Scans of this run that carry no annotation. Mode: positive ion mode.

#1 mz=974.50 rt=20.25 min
501.305 / 52; 503.330 / 83; 508.371 / 43; 519.327 / 47; 523.339 / 35; 525.254 / 38; 531.358 / 40; 541.261 / 59; 546.346 / 40; 546.485 / 41; 548.346 / 58; 952.585 / 71; 957.569 / 55; 958.135 / 51; 961.880 / 80; 962.625 / 38; 963.549 / 38; 965.456 / 55; 966.683 / 100; 967.549 / 45; 967.695 / 43; 968.700 / 38

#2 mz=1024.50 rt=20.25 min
544.252 / 53; 546.327 / 78; 548.345 / 100; 555.267 / 59; 561.298 / 88; 569.305 / 60; 1000.616 / 95; 1001.621 / 82; 1002.634 / 59; 1005.542 / 66; 1007.634 / 69; 1008.477 / 69; 1008.626 / 73; 1009.442 / 59; 1010.376 / 59; 1010.729 / 56; 1012.626 / 56; 1012.792 / 92; 1019.600 / 86; 1020.662 / 60; 1021.531 / 59; 1022.700 / 80

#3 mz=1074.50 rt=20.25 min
527.346 / 35; 547.315 / 36; 548.355 / 44; 569.293 / 43; 616.501 / 53; 639.202 / 39; 1051.595 / 67; 1052.655 / 100; 1054.810 / 50; 1058.620 / 44; 1059.667 / 98; 1061.338 / 45; 1061.555 / 56; 1062.411 / 33; 1063.570 / 56; 1063.874 / 50; 1064.759 / 39; 1065.616 / 56; 1067.690 / 79; 1069.626 / 42; 1070.627 / 34; 1071.622 / 84

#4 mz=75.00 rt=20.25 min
51.022 / 5; 53.002 / 8; 53.038 / 8; 54.006 / 3; 55.053 / 7; 56.049 / 3; 58.030 / 4; 58.068 / 3; 59.050 / 100; 60.045 / 6; 60.081 / 6; 61.029 / 8; 65.038 / 3; 67.056 / 3; 69.045 / 14; 70.066 / 5; 72.081 / 5

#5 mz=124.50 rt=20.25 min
58.027 / 12; 58.063 / 26; 59.048 / 75; 59.072 / 22; 65.037 / 46; 67.049 / 12; 72.080 / 25; 73.064 / 45; 77.037 / 20; 79.052 / 18; 81.065 / 17; 91.052 / 15; 93.033 / 12; 93.056 / 16; 107.071 / 17; 108.079 / 15; 109.008 / 12; 114.092 / 17; 118.085 / 100; 121.026 / 39; 121.090 / 11; 122.095 / 22

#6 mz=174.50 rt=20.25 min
59.048 / 11; 73.064 / 22; 89.059 / 12; 91.054 / 11; 93.065 / 18; 102.089 / 20; 107.081 / 12; 117.056 / 11; 121.027 / 22; 135.044 / 13; 135.100 / 19; 143.069 / 13; 148.075 / 10; 149.021 / 56; 150.026 / 13; 151.105 / 13; 157.098 / 17; 158.095 / 15; 158.152 / 100; 162.118 / 17; 163.036 / 19; 163.121 / 12

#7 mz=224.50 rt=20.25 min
93.071 / 15; 119.088 / 18; 121.102 / 19; 129.069 / 16; 131.086 / 17; 135.118 / 13; 141.000 / 15; 145.102 / 29; 149.025 / 100; 155.069 / 16; 159.067 / 25; 173.081 / 14; 177.060 / 14; 177.129 / 18; 203.148 / 18; 205.160 / 100; 206.163 / 24; 207.170 / 20; 214.092 / 15; 217.110 / 28; 219.176 / 30; 220.184 / 35

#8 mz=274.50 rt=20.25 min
57.070 / 4; 121.029 / 3; 149.024 / 100; 150.027 / 23; 158.155 / 3; 205.088 / 6; 256.300 / 5; 270.282 / 14; 271.284 / 3

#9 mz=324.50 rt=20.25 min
91.054 / 20; 106.086 / 27; 112.895 / 21; 135.115 / 20; 147.079 / 46; 263.237 / 30; 281.248 / 100; 282.251 / 22; 283.262 / 24; 293.242 / 20; 299.258 / 31; 301.143 / 45; 303.265 / 25; 304.298 / 54; 305.244 / 21; 307.255 / 22; 314.262 / 20; 314.343 / 23; 317.115 / 50; 321.173 / 25; 321.238 / 93; 322.242 / 24

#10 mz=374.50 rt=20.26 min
129.054 / 22; 149.023 / 100; 163.074 / 20; 195.125 / 28; 199.927 / 26; 259.180 / 19; 266.999 / 17; 319.264 / 33; 331.261 / 42; 333.278 / 37; 343.261 / 28; 345.280 / 31; 349.275 / 33; 355.076 / 41; 355.259 / 32; 357.273 / 38; 361.218 / 18; 361.274 / 22; 363.291 / 25; 365.208 / 23; 366.298 / 66; 368.315 / 25

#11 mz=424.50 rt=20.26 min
133.093 / 48; 185.117 / 46; 239.148 / 69; 345.280 / 35; 357.272 / 63; 373.273 / 53; 375.287 / 68; 385.309 / 69; 387.320 / 39; 389.343 / 41; 391.286 / 37; 393.310 / 57; 395.325 / 34; 403.327 / 92; 404.339 / 38; 409.298 / 44; 411.317 / 49; 413.339 / 81; 415.285 / 41; 417.320 / 35; 419.312 / 47; 421.331 / 100

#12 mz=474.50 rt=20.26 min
283.176 / 29; 341.020 / 21; 389.342 / 27; 403.338 / 29; 411.329 / 38; 413.342 / 32; 427.317 / 21; 429.341 / 61; 430.341 / 22; 431.352 / 50; 432.354 / 21; 445.124 / 22; 445.331 / 34; 447.349 / 100; 448.351 / 34; 449.362 / 46; 461.323 / 37; 463.340 / 44; 465.358 / 77; 466.354 / 34; 467.368 / 39; 468.386 / 34

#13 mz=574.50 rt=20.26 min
371.230 / 53; 403.150 / 38; 517.391 / 37; 519.403 / 42; 521.421 / 38; 533.385 / 39; 550.626 / 59; 551.383 / 73; 555.356 / 47; 556.446 / 100; 557.375 / 62; 557.446 / 63; 559.294 / 42; 559.393 / 65; 561.327 / 38; 561.405 / 71; 563.335 / 79; 564.348 / 38; 567.342 / 53; 569.332 / 50; 571.340 / 82; 572.345 / 36

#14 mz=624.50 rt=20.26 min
221.084 / 24; 355.070 / 75; 356.072 / 20; 589.451 / 19; 600.468 / 34; 601.429 / 39; 603.411 / 26; 605.394 / 73; 609.368 / 18; 609.465 / 27; 610.183 / 100; 611.184 / 61; 611.357 / 23; 612.177 / 38; 613.190 / 39; 613.333 / 22; 614.474 / 28; 615.346 / 20; 615.458 / 23; 617.409 / 41; 619.409 / 22; 621.395 / 73

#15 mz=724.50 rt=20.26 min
177.110 / 9; 184.072 / 13; 307.259 / 9; 650.423 / 10; 702.437 / 11; 702.527 / 42; 703.405 / 14; 703.542 / 19; 708.492 / 13; 709.445 / 100; 710.455 / 46; 711.449 / 39; 712.457 / 17; 714.402 / 11; 714.469 / 8; 715.471 / 15; 716.537 / 26; 717.432 / 9; 719.443 / 11; 720.381 / 13; 721.486 / 19; 722.497 / 18

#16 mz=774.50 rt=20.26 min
184.074 / 18; 672.527 / 33; 673.526 / 17; 735.380 / 17; 751.479 / 31; 752.515 / 19; 753.476 / 100; 754.474 / 41; 754.519 / 26; 755.342 / 19; 755.484 / 33; 758.234 / 62; 758.490 / 18; 759.232 / 39; 759.995 / 26; 760.224 / 23; 760.586 / 51; 762.590 / 17; 764.441 / 28; 765.494 / 16; 767.491 / 54; 768.503 / 25

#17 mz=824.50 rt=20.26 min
184.073 / 38; 307.263 / 31; 550.520 / 42; 568.530 / 54; 781.561 / 47; 801.487 / 45; 803.531 / 57; 804.574 / 82; 805.477 / 46; 808.548 / 37; 809.495 / 31; 810.560 / 72; 811.379 / 32; 811.524 / 100; 812.526 / 52; 812.596 / 32; 813.530 / 31; 814.546 / 42; 815.394 / 32; 817.479 / 41; 820.617 / 48; 821.563 / 62

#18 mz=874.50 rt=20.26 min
681.477 / 42; 781.522 / 76; 804.620 / 51; 818.500 / 46; 851.487 / 42; 853.241 / 69; 853.653 / 90; 854.535 / 55; 855.556 / 58; 856.535 / 69; 858.000 / 50; 858.408 / 47; 859.482 / 53; 859.515 / 43; 860.523 / 100; 862.527 / 48; 867.510 / 95; 868.494 / 53; 868.594 / 58; 869.586 / 43; 870.470 / 51; 872.559 / 53

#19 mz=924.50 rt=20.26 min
583.250 / 28; 639.218 / 26; 810.302 / 43; 900.428 / 26; 900.555 / 31; 904.513 / 100; 906.266 / 73; 906.511 / 40; 906.671 / 77; 907.272 / 58; 907.678 / 35; 908.250 / 31; 908.944 / 28; 909.607 / 38; 912.426 / 42; 912.465 / 28; 913.538 / 56; 914.566 / 60; 921.510 / 42; 922.010 / 78; 922.733 / 34; 922.999 / 44

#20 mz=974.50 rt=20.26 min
487.332 / 53; 503.319 / 93; 523.339 / 55; 527.312 / 95; 532.380 / 60; 541.259 / 58; 847.034 / 54; 926.221 / 60; 952.625 / 57; 956.601 / 70; 957.024 / 57; 960.141 / 58; 960.534 / 58; 961.512 / 58; 962.765 / 58; 964.674 / 68; 966.689 / 71; 967.564 / 68; 967.785 / 58; 968.614 / 51; 969.544 / 55; 971.656 / 100

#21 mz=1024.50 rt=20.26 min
503.321 / 70; 529.330 / 69; 531.372 / 51; 532.368 / 65; 543.284 / 51; 545.315 / 100; 548.350 / 63; 561.302 / 64; 576.381 / 50; 877.028 / 46; 1000.652 / 52; 1000.883 / 62; 1001.690 / 59; 1004.584 / 99; 1005.633 / 60; 1006.705 / 85; 1009.723 / 59; 1010.723 / 60; 1013.513 / 76; 1016.751 / 66; 1020.528 / 46; 1022.207 / 46

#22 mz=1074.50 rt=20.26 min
548.345 / 49; 625.421 / 100; 1050.822 / 55; 1051.620 / 62; 1052.583 / 65; 1053.663 / 96; 1054.732 / 56; 1055.644 / 55; 1055.870 / 68; 1057.584 / 87; 1059.562 / 53; 1059.677 / 68; 1060.573 / 80; 1061.530 / 59; 1061.597 / 47; 1062.627 / 56; 1064.862 / 49; 1065.613 / 56; 1069.530 / 59; 1071.215 / 50; 1071.606 / 53; 1072.801 / 47

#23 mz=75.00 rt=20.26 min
50.015 / 3; 51.021 / 4; 53.002 / 10; 53.039 / 5; 55.053 / 6; 56.050 / 4; 58.028 / 2; 59.049 / 100; 60.052 / 8; 60.081 / 5; 61.031 / 5; 65.038 / 3; 66.045 / 3; 67.056 / 4; 68.051 / 2; 69.046 / 26; 70.066 / 10; 72.082 / 8; 73.003 / 2; 73.065 / 5

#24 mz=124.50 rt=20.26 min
58.065 / 23; 59.048 / 61; 59.072 / 14; 62.927 / 10; 65.037 / 42; 70.062 / 10; 72.079 / 19; 73.064 / 30; 77.036 / 18; 78.034 / 9; 79.052 / 13; 91.053 / 24; 92.044 / 11; 93.060 / 19; 107.066 / 15; 108.078 / 16; 114.089 / 16; 115.053 / 18; 118.086 / 100; 121.028 / 37; 121.089 / 11; 122.096 / 16

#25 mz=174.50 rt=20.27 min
65.038 / 12; 73.062 / 17; 77.038 / 16; 93.067 / 21; 102.088 / 14; 105.069 / 15; 115.054 / 19; 133.064 / 12; 133.099 / 12; 135.044 / 18; 135.102 / 24; 149.021 / 61; 149.117 / 9; 150.025 / 17; 153.072 / 10; 157.091 / 13; 158.095 / 20; 158.153 / 100; 162.114 / 23; 163.041 / 15; 163.128 / 10; 164.042 / 10

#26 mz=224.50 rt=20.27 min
57.070 / 13; 93.069 / 17; 107.083 / 13; 119.085 / 14; 121.027 / 12; 129.068 / 24; 131.090 / 12; 135.117 / 12; 145.100 / 13; 149.023 / 100; 150.029 / 13; 159.067 / 16; 173.085 / 13; 177.053 / 27; 177.128 / 22; 189.124 / 12; 205.159 / 90; 206.160 / 16; 207.172 / 18; 217.108 / 21; 219.175 / 16; 220.183 / 32

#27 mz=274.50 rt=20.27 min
57.069 / 4; 121.029 / 3; 149.023 / 100; 150.026 / 13; 205.086 / 7; 251.199 / 3; 256.301 / 5; 270.278 / 15; 271.280 / 3

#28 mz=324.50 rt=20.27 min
95.084 / 19; 98.982 / 19; 106.085 / 30; 112.893 / 16; 133.098 / 18; 147.080 / 32; 197.926 / 20; 263.237 / 37; 269.246 / 21; 277.215 / 20; 281.249 / 100; 282.249 / 26; 283.259 / 21; 299.260 / 25; 301.146 / 33; 304.298 / 39; 305.299 / 17; 312.341 / 18; 313.231 / 21; 317.114 / 43; 321.242 / 65; 322.237 / 20

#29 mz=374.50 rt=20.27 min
129.054 / 27; 149.023 / 100; 163.076 / 21; 195.123 / 28; 266.998 / 20; 319.255 / 35; 331.262 / 37; 333.279 / 32; 337.271 / 19; 343.263 / 21; 345.276 / 29; 352.303 / 20; 355.078 / 40; 355.264 / 29; 357.278 / 59; 358.278 / 22; 361.260 / 23; 362.295 / 23; 363.308 / 24; 366.293 / 55; 367.305 / 20; 369.307 / 20

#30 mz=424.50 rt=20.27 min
133.088 / 66; 185.117 / 66; 223.167 / 37; 239.148 / 63; 279.231 / 42; 331.262 / 40; 355.263 / 40; 357.275 / 64; 373.277 / 39; 375.294 / 49; 385.312 / 57; 387.322 / 43; 389.338 / 74; 391.284 / 47; 393.299 / 49; 403.317 / 50; 405.327 / 42; 409.303 / 37; 411.327 / 42; 413.331 / 100; 415.278 / 50; 421.327 / 95

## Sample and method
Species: Homo sapiens
Instrument: TripleTOF 5600+
Sample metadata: method: SWATH positive mode; material: serum; clinical group: NASH with hepatocellular carcinoma
Dataset: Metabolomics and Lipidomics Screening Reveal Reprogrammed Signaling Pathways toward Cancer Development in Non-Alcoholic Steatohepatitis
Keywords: NASH, HCC, Cancer, Metabolomics
Accession: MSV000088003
